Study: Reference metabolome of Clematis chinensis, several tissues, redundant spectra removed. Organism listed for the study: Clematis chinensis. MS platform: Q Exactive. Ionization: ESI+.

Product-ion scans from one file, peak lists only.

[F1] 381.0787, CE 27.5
67.0453 2
86.9091 7
159.8117 2
201.0153 3
381.0788 100

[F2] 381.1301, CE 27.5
57.0283 3
67.0548 3
69.0702 2
76.0334 2
81.0704 3
131.0858 2
149.9093 3
152.1811 3
176.9985 2
182.1334 3
365.7524 3
381.1302 100

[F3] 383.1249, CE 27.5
56.1584 5
61.4543 5
69.6361 22
98.2346 11
130.2868 7
181.6150 6
199.2821 5
212.0684 6
383.1244 100

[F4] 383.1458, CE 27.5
69.9925 1
241.0464 1
283.0568 1
365.1354 4
383.1458 100

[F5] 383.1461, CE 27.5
69.9971 1
339.1585 1
365.1344 1
383.1461 100

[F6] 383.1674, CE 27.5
69.0343 1
85.0290 1
110.0720 1
137.0595 1
145.0862 1
161.0596 1
170.9800 1
175.0244 1
188.0323 1
221.0795 1
223.0593 1
283.0607 1
383.1673 100

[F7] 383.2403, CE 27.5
383.2399 100

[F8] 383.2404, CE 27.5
67.0550 1
109.1015 1
383.2401 100

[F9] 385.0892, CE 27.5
69.0344 16
70.0659 29
88.0222 15
97.0291 14
120.9489 14
134.0273 16
140.8629 11
148.1073 12
173.0278 14
224.1279 38
225.1735 14
271.2020 17
385.0888 100

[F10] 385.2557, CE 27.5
67.0549 1
81.0704 1
95.0494 1
116.9843 1
131.0003 2
143.0000 1
153.0548 1
174.9903 2
185.0108 2
189.0054 1
199.0267 2
203.0211 2
235.0750 1
269.0685 2
287.0783 2
307.0963 2
355.1178 1
385.2555 100

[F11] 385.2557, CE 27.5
55.0551 3
67.0549 2
79.0547 4
81.0706 5
91.0548 2
93.0699 3
95.0861 4
97.0655 2
105.0700 3
135.1168 2
149.0234 7
165.0905 3
193.0499 3
385.2557 100

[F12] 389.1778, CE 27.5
86.0971 1
99.0442 1
227.1254 3
389.1774 100

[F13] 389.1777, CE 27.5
86.0968 1
227.1246 1
371.1670 1
389.1775 100

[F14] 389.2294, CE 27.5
70.0658 1
88.0764 1
146.1178 1
284.2946 1
328.3203 1
389.2293 100

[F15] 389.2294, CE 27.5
69.6140 1
302.3050 1
349.1635 1
389.2292 100

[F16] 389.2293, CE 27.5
69.3529 1
349.1665 1
389.2292 100

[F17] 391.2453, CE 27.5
57.0706 1
70.0658 1
88.0762 1
132.1018 1
146.1180 1
149.0233 1
284.2954 1
328.3199 1
329.3232 1
391.2449 100

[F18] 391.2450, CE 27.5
57.0707 1
70.0658 1
146.1171 1
149.0233 1
328.3215 1
329.3228 1
391.2447 100

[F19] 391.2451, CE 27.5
70.0657 1
88.0762 1
132.1020 1
149.0233 1
265.0014 1
284.2952 1
285.2991 1
328.3199 2
329.3243 1
391.2448 100

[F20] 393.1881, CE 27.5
67.0549 4
79.0549 4
81.0341 3
81.0703 5
83.0497 2
86.0971 3
91.0547 4
93.0703 5
95.0860 3
105.0701 3
107.0858 3
119.0859 3
120.0813 3
125.0603 3
137.0601 2
151.0388 5
159.1169 2
393.1877 100

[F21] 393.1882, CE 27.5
59.0354 1
79.0548 1
81.0707 1
84.0814 1
93.0704 1
105.0704 1
107.0857 1
120.0808 1
128.0711 1
137.0600 1
151.0387 1
161.0586 1
166.0502 1
167.0702 1
177.0910 1
231.0654 1
284.1927 1
393.1883 100

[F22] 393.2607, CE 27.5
69.7349 2
393.2605 100

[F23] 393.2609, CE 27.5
228.7736 1
389.0930 1
393.2603 100

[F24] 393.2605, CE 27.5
55.0551 1
67.0547 1
79.0547 1
81.0704 1
91.0546 1
93.0704 1
95.0860 1
105.0700 1
107.0857 1
119.0856 1
149.1323 1
201.9681 1
295.0457 1
393.2602 100

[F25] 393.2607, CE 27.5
393.2603 100

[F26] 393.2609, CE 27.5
205.0501 1
393.2604 100

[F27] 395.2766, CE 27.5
69.6120 2
395.2766 100

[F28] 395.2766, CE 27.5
57.0706 3
89.0602 3
90.0635 1
119.1454 1
123.0805 1
133.0862 1
137.9342 1
154.0194 1
179.1436 2
260.0502 1
387.6607 1
395.2766 100

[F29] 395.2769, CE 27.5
69.4725 1
91.0546 1
377.1533 1
395.2767 100

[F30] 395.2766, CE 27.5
395.2764 100

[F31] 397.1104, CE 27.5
69.1140 3
133.0280 1
178.0547 1
397.1100 100

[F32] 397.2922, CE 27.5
81.0704 1
83.0860 1
89.0602 1
93.0705 1
95.0859 1
119.0854 1
123.1167 1
133.1010 1
159.1171 1
170.1107 1
225.9619 1
397.2918 100

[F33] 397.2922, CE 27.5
55.0235 1
70.6711 1
397.2919 100

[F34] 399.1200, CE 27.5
249.9243 2
283.0574 6
296.0223 3
399.1187 100

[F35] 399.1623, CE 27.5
55.0550 1
56.0504 1
69.0344 1
71.0498 1
79.0547 1
81.0704 1
84.0450 1
93.0704 1
95.0859 1
97.0289 1
105.0701 1
107.0857 1
109.1012 1
130.0497 1
136.0616 1
137.0593 1
250.0934 1
399.1614 100

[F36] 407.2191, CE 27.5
69.6523 98
78.5419 30
79.2996 23
81.1491 25
83.6585 22
162.4430 24
351.1854 38
373.4630 28
389.2304 31
407.2244 100

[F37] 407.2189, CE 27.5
57.0708 59
67.0548 45
79.0550 44
81.0706 100
88.0762 52
91.0549 53
93.0705 51
95.0492 70
95.0862 61
131.0858 49
315.1631 51
317.1349 54
329.9170 48

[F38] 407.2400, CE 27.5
81.0707 2
84.0813 2
91.0547 2
95.0860 2
95.1080 1
105.0703 2
117.0704 1
121.9233 1
159.9095 1
251.1245 1
407.2398 100

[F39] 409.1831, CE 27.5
79.0549 1
81.0704 1
97.0652 1
120.0812 1
123.0442 1
163.0392 1
213.1483 1
247.0952 1
247.1296 1
248.1288 1
409.1827 100

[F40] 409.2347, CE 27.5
91.0546 100
95.0489 62
105.0698 99
119.0853 71
335.1879 99

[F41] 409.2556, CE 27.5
81.0705 1
91.0287 1
101.0598 1
112.9419 1
193.0496 1
205.0490 1
267.8781 1
303.3406 1
409.2590 100

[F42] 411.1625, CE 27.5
69.2719 1
249.1102 1
411.1620 100

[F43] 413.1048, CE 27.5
299.0744 1
413.1049 100

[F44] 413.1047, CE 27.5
72.0813 1
98.9756 1
118.0864 1
413.1048 100

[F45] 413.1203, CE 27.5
69.0340 1
79.0546 1
81.0341 1
85.0291 2
86.0965 2
99.0442 1
105.0696 1
107.0858 2
109.0286 2
131.0867 1
137.0598 2
145.0284 2
177.0549 3
203.0527 1
233.1511 1
251.0911 1
251.1253 3
413.1207 100

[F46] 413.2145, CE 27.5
69.0343 1
70.0659 1
79.0550 1
81.0705 1
83.0498 1
85.0289 1
86.0970 1
105.0703 1
107.0858 1
109.1013 1
145.1009 1
251.1658 1
413.2142 100

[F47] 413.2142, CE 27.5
70.0657 1
72.0815 1
86.0968 1
91.0549 1
117.0333 1
177.0541 1
185.0587 1
203.0524 1
251.0902 1
251.1632 1
381.1044 1
413.2169 100

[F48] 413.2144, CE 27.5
69.0341 1
79.0548 1
81.0703 1
83.0497 1
85.0290 1
86.0969 1
91.0544 1
93.0699 1
95.0861 1
97.0653 1
105.0700 1
107.0859 1
109.0287 1
109.1014 1
121.1017 1
203.0524 2
233.1531 1
413.2141 100

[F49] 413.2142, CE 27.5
67.0549 1
69.0342 1
81.0705 2
83.0498 1
85.0289 2
91.0548 1
93.0704 1
95.0863 1
97.0286 1
97.0652 1
105.0701 2
107.0859 1
109.0288 1
119.0857 1
137.0959 1
203.0530 1
233.1533 1
413.2146 100

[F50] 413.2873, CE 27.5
67.0549 2
69.0707 1
81.0705 2
93.0704 2
95.0860 2
105.0705 1
107.0864 1
157.1016 1
173.9805 1
205.0496 4
413.2868 100

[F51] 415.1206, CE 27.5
70.0657 1
86.0970 1
283.0782 2
415.1204 100

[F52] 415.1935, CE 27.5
69.0341 1
72.0814 1
85.0290 1
86.0970 1
93.0703 1
133.1011 1
153.0548 1
169.0499 1
181.0491 1
219.1019 1
253.1412 1
415.1928 100

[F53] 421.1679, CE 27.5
157.0760 1
242.0919 1
289.1254 6
421.1674 100

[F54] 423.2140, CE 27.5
53.3489 13
63.5518 12
65.6559 13
68.4175 13
88.6200 12
91.0541 13
108.5802 12
130.3117 14
141.5954 14
217.5120 12
241.2619 14
423.2149 100

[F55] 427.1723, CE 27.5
69.0339 2
70.0656 2
98.9754 2
123.0434 2
137.0596 1
150.0542 1
151.0385 1
179.0328 2
191.0331 2
201.0545 1
203.0328 2
203.0504 1
203.1269 2
265.1044 3
275.0516 2
427.1711 100

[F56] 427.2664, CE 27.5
69.0707 1
95.0859 1
188.8929 1
203.1276 1
252.8165 1
427.2661 100

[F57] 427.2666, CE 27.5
55.0549 1
69.0705 1
72.9822 1
81.0704 2
91.0550 1
93.0704 1
105.0703 1
109.1013 1
140.0475 1
143.1432 1
165.0914 1
203.1281 2
253.9768 1
273.9276 1
427.2663 100

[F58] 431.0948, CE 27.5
69.0343 2
70.0657 2
71.0494 1
73.0292 1
84.0448 2
85.0289 1
91.0576 2
98.9756 2
126.0549 1
138.0908 2
146.0598 2
151.0624 2
187.9527 1
189.1020 1
203.8756 1
271.1468 1
361.0261 2
431.0938 100

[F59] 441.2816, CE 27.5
70.0981 1
70.1013 1
91.0376 1
91.0543 1
119.0854 1
121.1016 1
121.8454 1
131.0864 1
205.0488 1
241.9360 1
441.2818 100

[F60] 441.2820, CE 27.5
71.0602 1
78.9397 1
109.1017 1
111.9980 1
133.1012 1
151.0756 2
185.1353 1
205.0493 2
238.2452 1
268.1552 1
298.3446 1
349.1056 1
352.1313 2
381.1016 1
441.2825 100
